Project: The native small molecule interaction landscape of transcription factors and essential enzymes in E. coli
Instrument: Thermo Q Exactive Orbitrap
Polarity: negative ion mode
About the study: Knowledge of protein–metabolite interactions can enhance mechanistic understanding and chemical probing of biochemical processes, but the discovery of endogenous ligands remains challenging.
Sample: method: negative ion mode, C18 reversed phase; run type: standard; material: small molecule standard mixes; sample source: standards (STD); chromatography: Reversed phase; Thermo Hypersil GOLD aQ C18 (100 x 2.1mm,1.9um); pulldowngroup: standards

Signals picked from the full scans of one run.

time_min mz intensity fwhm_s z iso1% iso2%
4.37 243.160 1.0e5 25 - - -
4.37 385.154 7.7e4 4 - - -
4.37 339.149 6.4e4 5 - - -
4.39 505.327 9.9e4 19 - - -
4.39 189.091 7.1e4 9 - - -
4.39 169.122 6.9e4 13 - - -
4.39 353.215 6.8e4 16 - - -
4.39 367.248 6.8e4 14 - - -
4.39 192.948 6.2e4 44 - - -
4.39 537.837 5.6e4 16 - - -
4.41 328.132 5.1e4 34 - - -
4.42 245.000 8.6e4 97 - - -
4.42 383.243 4.7e4 29 - - -
4.44 365.127 1.1e5 9 - - -
4.44 271.104 1.1e5 4 - - -
4.44 479.107 1.0e5 10 - - -
4.44 768.981 9.8e4 9 - - -
4.44 471.099 9.7e4 9 - - -
4.44 480.892 9.1e4 10 - - -
4.44 435.238 8.9e4 5 - - -
4.44 333.101 8.3e4 8 - - -
4.44 316.958 7.6e4 6 - - -
4.44 203.143 7.4e4 5 - - -
4.44 541.052 7.2e4 9 - - -
4.44 441.106 6.6e4 8 - - -
4.44 481.069 6.1e4 9 - - -
4.44 361.049 6.1e4 4 - - -
4.44 685.009 5.7e4 8 - - -
4.44 670.993 5.5e4 9 - - -
4.44 428.845 4.9e4 14 - - -
4.44 257.139 4.6e4 13 - - -
4.44 307.191 4.2e4 9 - - -
4.44 457.084 4.1e4 9 - - -
4.45 218.030 9.9e4 15 - - -
4.45 397.073 9.7e4 10 - - -
4.45 477.109 9.3e4 8 1 51 -
4.45 205.159 9.2e4 10 - - -
4.45 401.061 8.7e4 5 - - -
4.45 753.002 8.0e4 9 - - -
4.45 796.974 7.4e4 7 - - -
4.45 605.047 7.3e4 8 - - -
4.45 571.064 7.1e4 8 - - -
4.45 231.138 6.9e4 8 - - -
4.45 219.027 6.6e4 21 - - -
4.45 459.112 6.4e4 7 - - -
4.45 336.955 6.3e4 11 - - -
4.45 431.228 5.8e4 77 - - -
4.45 706.997 5.6e4 7 - - -
4.45 216.968 5.5e4 131 - - -
4.45 716.999 5.4e4 4 - - -
4.45 433.222 5.0e4 6 - - -
4.45 487.255 4.8e4 18 - - -
4.45 587.041 4.8e4 6 - - -
4.45 211.588 4.4e4 4 - - -
4.45 384.854 3.8e4 12 - - -
4.47 325.112 7.6e4 92 - - -
4.47 323.222 7.2e4 14 - - -
4.47 609.065 6.8e4 6 - - -
4.47 637.060 5.7e4 4 - - -
4.47 399.274 5.5e4 5 - - -
4.47 810.409 5.1e4 6 - - -
4.47 572.782 4.9e4 47 - - -
4.47 764.404 4.4e4 6 - - -
4.49 517.282 9.5e4 18 - - -
4.49 297.046 8.5e4 5 - - -
4.49 231.091 6.4e4 6 - - -
4.50 606.770 7.8e4 36 - - -
4.50 212.047 6.4e4 7 - - -
4.50 610.803 5.7e4 16 - - -
4.50 448.853 4.6e4 7 - - -
4.52 329.233 8.1e4 16 - - -
4.53 608.786 1.0e5 95 - - -
4.53 355.249 8.7e4 10 - - -
4.53 287.071 7.4e4 4 - - -
4.53 295.227 5.1e4 4 - - -
4.53 578.829 4.0e4 13 - - -
4.55 616.211 1.0e5 26 - - -
4.55 444.894 6.0e4 63 - - -
4.55 746.169 3.6e4 7 - - -
4.57 161.979 9.5e4 170 - - -
4.57 580.270 6.5e4 16 - - -
4.57 518.279 4.4e4 10 - - -
4.57 692.244 4.3e4 11 - - -
4.57 339.253 3.9e4 6 - - -
4.58 592.789 1.0e5 82 - - -
4.58 709.225 7.3e4 27 - - -
4.58 213.185 4.8e4 16 - - -
4.58 390.881 4.6e4 7 - - -
4.58 357.191 4.1e4 6 - - -
4.58 722.767 3.7e4 6 - - -
4.58 296.951 3.6e4 12 - - -
4.60 524.833 1.0e5 93 - - -
4.60 408.891 1.0e5 107 - - -
4.60 470.819 7.5e4 109 - - -
4.60 504.861 7.4e4 101 - - -
4.60 263.943 5.5e4 78 - - -
4.60 704.762 5.1e4 17 - - -
4.60 487.213 4.5e4 14 - - -
4.60 204.951 3.9e4 5 - - -
4.61 534.265 4.5e4 10 - - -
4.61 347.928 3.7e4 12 - - -
4.63 486.253 1.1e5 23 - - -
4.63 663.220 1.1e5 19 - - -
4.63 451.315 8.0e4 20 - - -
4.63 294.946 7.7e4 185 - - -
4.63 606.824 7.0e4 52 - - -
4.63 522.835 4.0e4 8 - - -
4.65 540.810 1.1e5 54 - - -
4.65 792.174 8.8e4 26 - - -
4.65 647.240 8.4e4 27 1 58 -
4.65 267.196 7.8e4 11 - - -
4.65 456.840 7.3e4 137 - - -
4.65 574.850 6.8e4 73 - - -
4.65 776.197 6.6e4 13 - - -
4.65 379.885 5.9e4 117 - - -
4.65 426.863 4.8e4 20 - - -
4.65 838.179 4.6e4 20 - - -
4.65 180.965 4.0e4 8 - - -
4.66 476.848 1.1e5 75 - - -
4.66 494.859 1.1e5 88 - - -
4.66 610.781 7.0e4 33 - - -
4.66 420.908 6.2e4 12 - - -
4.66 562.286 5.9e4 18 - - -
4.66 387.133 4.7e4 6 - - -
4.66 454.861 4.5e4 18 - - -
4.66 624.798 4.5e4 12 - - -
4.66 427.306 4.1e4 15 - - -
4.66 396.889 3.4e4 8 - - -
4.68 183.138 5.8e4 19 - - -
4.68 329.269 5.4e4 4 - - -
4.68 258.942 3.8e4 10 - - -
4.69 332.947 3.9e4 6 - - -
4.71 348.882 3.7e4 7 - - -
4.73 606.806 1.0e5 99 - - -
4.73 624.761 7.8e4 75 - - -
4.73 454.843 6.8e4 45 - - -
4.73 164.969 6.4e4 132 - - -
4.73 508.856 6.4e4 32 - - -
4.73 546.816 5.8e4 39 - - -
4.73 924.694 3.7e4 5 - - -
4.73 345.155 3.1e4 10 - - -
4.74 620.806 1.1e5 98 - - -
4.74 586.797 8.1e4 37 - - -
4.74 285.119 7.9e4 4 - - -
4.74 430.891 7.9e4 94 - - -
4.74 415.077 7.1e4 7 - - -
4.74 316.911 7.0e4 100 - - -
4.74 561.012 5.7e4 4 - - -
4.74 640.774 5.3e4 20 - - -
4.76 518.841 1.1e5 54 - - -
4.76 478.842 7.8e4 90 - - -
4.76 556.805 4.9e4 58 - - -
4.76 363.087 4.8e4 8 - - -
4.76 343.248 4.3e4 13 - - -
4.76 474.900 3.5e4 5 - - -
4.77 339.254 7.9e4 8 - - -
4.77 608.822 5.5e4 42 - - -
4.77 570.819 3.8e4 12 - - -
4.79 367.248 4.9e4 10 - - -
4.81 722.768 5.6e4 13 - - -
4.81 234.934 4.7e4 16 - - -
4.82 512.961 6.9e4 4 - - -
4.82 526.829 6.3e4 62 - - -
4.82 482.839 5.8e4 39 - - -
4.82 690.793 4.9e4 25 - - -
4.82 542.805 4.5e4 11 - - -
4.84 734.767 8.5e4 33 - - -
4.84 382.875 6.1e4 34 - - -
4.84 197.154 6.1e4 22 - - -
4.84 407.191 3.8e4 8 - - -
4.85 406.892 9.8e4 63 - - -
4.85 239.165 6.6e4 38 - - -
4.85 578.808 6.5e4 52 - - -
4.85 492.858 4.5e4 24 - - -
4.87 271.191 8.2e4 10 - - -
4.87 560.832 7.9e4 85 - - -
4.87 313.181 7.1e4 6 - - -
4.87 572.781 5.1e4 9 - - -
4.87 602.859 4.4e4 13 - - -
4.87 536.849 4.3e4 21 - - -
4.87 462.864 4.2e4 16 - - -
4.87 563.799 3.8e4 8 - - -
4.89 706.769 7.8e4 20 - - -
4.89 538.849 6.8e4 59 - - -
4.89 621.806 5.4e4 30 - - -
4.89 562.795 5.2e4 42 - - -
4.89 500.848 4.5e4 13 - - -
4.89 369.264 4.3e4 32 - - -
4.90 355.285 1.1e5 10 - - -
4.90 315.254 6.2e4 26 - - -
4.90 598.817 5.9e4 31 - - -
4.90 409.295 5.1e4 7 - - -
4.90 352.856 4.5e4 5 - - -
4.90 360.900 4.2e4 12 - - -
4.90 497.818 4.1e4 12 - - -
4.90 273.134 4.0e4 12 - - -
4.92 806.719 4.6e4 12 - - -
4.92 649.800 4.3e4 11 - - -
4.93 241.180 8.5e4 9 - - -
4.93 427.200 6.7e4 5 - - -
4.93 472.850 6.6e4 99 - - -
4.93 505.807 6.5e4 9 - - -
4.93 432.889 4.7e4 6 - - -
4.93 263.943 4.4e4 7 - - -
4.93 667.796 4.1e4 12 - - -
4.95 472.158 5.6e4 24 - - -
4.96 494.822 5.8e4 85 - - -
4.96 268.887 5.3e4 28 - - -
4.96 247.962 4.0e4 5 - - -
4.96 386.868 3.9e4 6 - - -
4.98 738.744 9.7e4 92 - - -
4.98 433.847 8.9e4 54 - - -
4.98 305.055 5.0e4 24 - - -
4.98 326.936 4.8e4 5 - - -
4.98 544.857 4.8e4 42 - - -
4.98 405.267 4.7e4 8 - - -
4.98 556.822 4.4e4 19 - - -
4.98 431.228 4.3e4 8 - - -
4.98 374.188 4.1e4 6 - - -
5.00 353.269 1.1e5 17 - - -
5.00 517.128 8.2e4 13 - - -
5.00 750.760 7.2e4 45 - - -
5.00 822.696 5.6e4 27 - - -
5.00 393.900 5.3e4 35 - - -
5.00 365.269 4.2e4 4 - - -
5.00 204.983 3.9e4 12 - - -
5.00 695.790 3.7e4 8 - - -
5.01 245.964 1.1e5 106 - - -
5.01 554.804 5.3e4 28 - - -
5.01 355.249 5.2e4 22 - - -
5.01 260.983 4.9e4 19 - - -
5.01 724.765 4.8e4 27 - - -
5.01 425.290 3.8e4 9 - - -
5.03 304.773 5.1e4 32 - - -
5.03 284.032 5.0e4 8 - - -
5.04 513.057 1.1e5 6 - - -
5.04 449.062 1.1e5 5 - - -
5.04 413.115 1.1e5 5 - - -
5.04 585.226 1.0e5 5 - - -
5.04 533.052 1.0e5 5 - - -
5.04 487.212 9.4e4 11 - - -
5.04 253.141 9.0e4 4 - - -
5.04 399.135 8.9e4 5 - - -
5.04 287.154 8.5e4 4 - - -
5.04 545.070 8.2e4 4 - - -
5.04 643.015 8.1e4 4 - - -
5.04 579.003 7.5e4 5 - - -
5.04 519.038 7.3e4 4 - - -
5.04 625.010 7.3e4 5 - - -
5.04 379.110 6.9e4 4 - - -
5.04 271.140 6.8e4 5 - - -
5.04 343.248 4.3e4 6 - - -
5.06 319.105 8.9e4 5 - - -
5.06 442.841 8.7e4 96 - - -
5.06 593.020 7.8e4 5 - - -
5.06 689.008 7.6e4 5 - - -
5.06 369.300 7.5e4 24 - - -
5.06 285.155 6.6e4 4 - - -
5.06 293.212 4.9e4 6 - - -
5.06 234.934 4.4e4 7 - - -
5.08 371.280 1.0e5 9 - - -
5.08 291.946 4.4e4 9 - - -
5.09 491.833 8.8e4 98 - - -
5.09 636.816 7.2e4 40 - - -
5.09 397.295 6.0e4 11 - - -
5.09 638.831 5.4e4 10 - - -
5.09 276.970 5.3e4 4 - - -
5.11 498.826 9.7e4 73 - - -
5.11 584.799 8.6e4 97 - - -
5.11 211.169 6.1e4 18 - - -
5.11 688.775 4.7e4 13 - - -
5.12 794.734 6.6e4 49 - - -
5.12 382.875 5.5e4 12 - - -
5.14 521.242 8.6e4 5 - - -
5.14 718.788 7.9e4 42 - - -
5.14 441.835 7.5e4 39 - - -
5.14 592.810 7.3e4 12 - - -
5.14 610.780 5.1e4 12 - - -
5.15 638.798 7.4e4 68 - - -
5.15 610.802 5.1e4 29 - - -
5.15 690.791 4.8e4 6 - - -
5.15 243.196 4.3e4 6 - - -
5.15 257.139 3.7e4 11 - - -
5.17 462.833 5.6e4 10 - - -
5.17 606.825 5.0e4 12 - - -
5.17 563.801 4.2e4 10 - - -
5.17 444.894 3.8e4 8 - - -
5.19 500.847 4.7e4 11 - - -
5.19 802.757 4.6e4 14 - - -
5.19 980.646 4.6e4 11 - - -
5.19 447.223 3.6e4 6 - - -
5.20 278.923 1.1e5 124 - - -
5.20 586.796 5.3e4 21 - - -
5.22 371.316 5.0e4 7 - - -
5.22 329.160 4.9e4 55 - - -
5.22 508.873 4.6e4 8 - - -
5.25 553.829 8.5e4 107 - - -
5.25 492.857 8.1e4 21 - - -
5.25 754.722 7.7e4 100 - - -
5.25 466.844 6.1e4 17 - - -
5.25 722.768 5.8e4 6 - - -
5.25 393.899 5.4e4 26 - - -
5.25 325.940 4.8e4 52 - - -
5.25 440.855 4.7e4 5 - - -
5.27 768.757 8.5e4 64 - - -
5.27 442.895 6.4e4 83 - - -
5.27 285.243 5.7e4 11 - - -
5.27 924.693 5.7e4 15 - - -
5.27 226.934 4.7e4 52 - - -
5.28 343.143 8.5e4 15 - - -
5.28 375.923 7.5e4 110 - - -
5.28 481.838 5.9e4 7 - - -
5.28 720.793 5.3e4 31 - - -
5.28 950.691 4.9e4 7 - - -
5.28 822.696 4.6e4 11 - - -
5.28 475.829 4.2e4 9 - - -
5.28 732.764 3.7e4 7 - - -
5.30 670.787 7.1e4 21 - - -
5.30 560.849 6.0e4 23 - - -
5.30 420.908 5.8e4 22 - - -
5.30 578.845 5.5e4 8 - - -
5.30 505.807 5.2e4 16 - - -
5.30 276.970 4.3e4 10 - - -
5.31 514.862 6.0e4 12 - - -
5.31 617.841 4.8e4 11 - - -
5.33 706.767 7.3e4 16 - - -
5.33 473.100 5.3e4 11 - - -
5.36 417.111 1.1e5 7 - - -
5.36 413.151 1.0e5 4 - - -
5.36 403.095 9.7e4 4 - - -
5.36 607.036 9.4e4 4 - - -
5.36 559.086 8.9e4 4 - - -
5.36 547.068 8.8e4 5 - - -
5.36 319.099 8.7e4 5 - - -
5.36 393.125 8.6e4 6 - - -
5.36 736.994 8.2e4 4 - - -
5.36 639.026 8.1e4 5 - - -
5.36 493.090 7.8e4 4 - - -
5.36 509.067 7.5e4 5 - - -
5.36 532.918 7.3e4 5 - - -
5.36 524.930 6.9e4 4 - - -
5.36 381.300 6.7e4 10 - - -
5.36 722.976 6.6e4 4 - - -
5.36 285.155 6.6e4 4 - - -
5.38 463.078 1.1e5 7 - - -
5.38 394.892 1.0e5 141 - - -
5.38 705.022 7.3e4 6 - - -
5.38 593.018 6.9e4 5 - - -
5.38 277.967 6.6e4 30 - - -
5.38 557.087 6.5e4 4 - - -
5.38 449.056 5.9e4 4 - - -
5.41 574.810 9.8e4 124 - - -
5.41 322.941 6.7e4 112 - - -
5.41 578.802 6.3e4 16 - - -
5.41 667.796 6.3e4 23 - - -
5.41 472.849 5.3e4 13 - - -
5.41 182.945 4.3e4 21 - - -
5.42 549.201 8.0e4 4 - - -
5.42 649.800 6.9e4 35 - - -
5.42 305.056 6.9e4 9 - - -
5.42 572.850 4.2e4 15 - - -
5.44 463.830 7.2e4 26 - - -
5.44 441.835 6.6e4 20 - - -
5.44 447.223 5.0e4 8 - - -
5.44 431.228 4.9e4 24 - - -
5.44 287.081 4.7e4 24 - - -
5.45 397.332 1.1e5 11 - - -
5.45 396.847 6.0e4 82 - - -
5.47 316.911 6.3e4 11 - - -
5.47 228.204 6.0e4 11 - - -
5.47 778.756 5.1e4 6 - - -
5.49 337.274 7.9e4 7 - - -
5.49 268.886 5.0e4 33 - - -
5.49 429.215 4.8e4 4 - - -
5.49 411.311 4.8e4 30 - - -
5.49 822.697 4.4e4 11 - - -
5.50 600.777 1.1e5 105 - - -
5.50 546.816 6.1e4 10 - - -
5.50 499.326 6.0e4 8 - - -
5.50 560.849 5.8e4 9 - - -
5.50 608.785 4.3e4 5 - - -
5.50 308.962 3.9e4 10 - - -
5.52 544.856 6.5e4 11 - - -
5.52 315.254 5.1e4 18 - - -
5.53 766.738 8.8e4 115 - - -
5.53 469.247 7.4e4 6 - - -
5.53 814.720 5.5e4 9 - - -
5.53 684.762 5.2e4 12 - - -
5.53 722.767 4.4e4 10 - - -
5.53 526.806 4.2e4 11 - - -
5.55 505.833 1.0e5 87 - - -
5.55 605.809 9.2e4 114 - - -
5.55 448.345 9.1e4 48 - - -
5.55 304.775 7.9e4 11 - - -
5.55 848.752 6.4e4 30 - - -
5.55 526.829 5.8e4 5 - - -
5.55 562.795 5.7e4 17 - - -
5.55 455.141 5.3e4 8 - - -
5.55 607.822 4.4e4 12 - - -
5.55 629.807 4.3e4 8 - - -
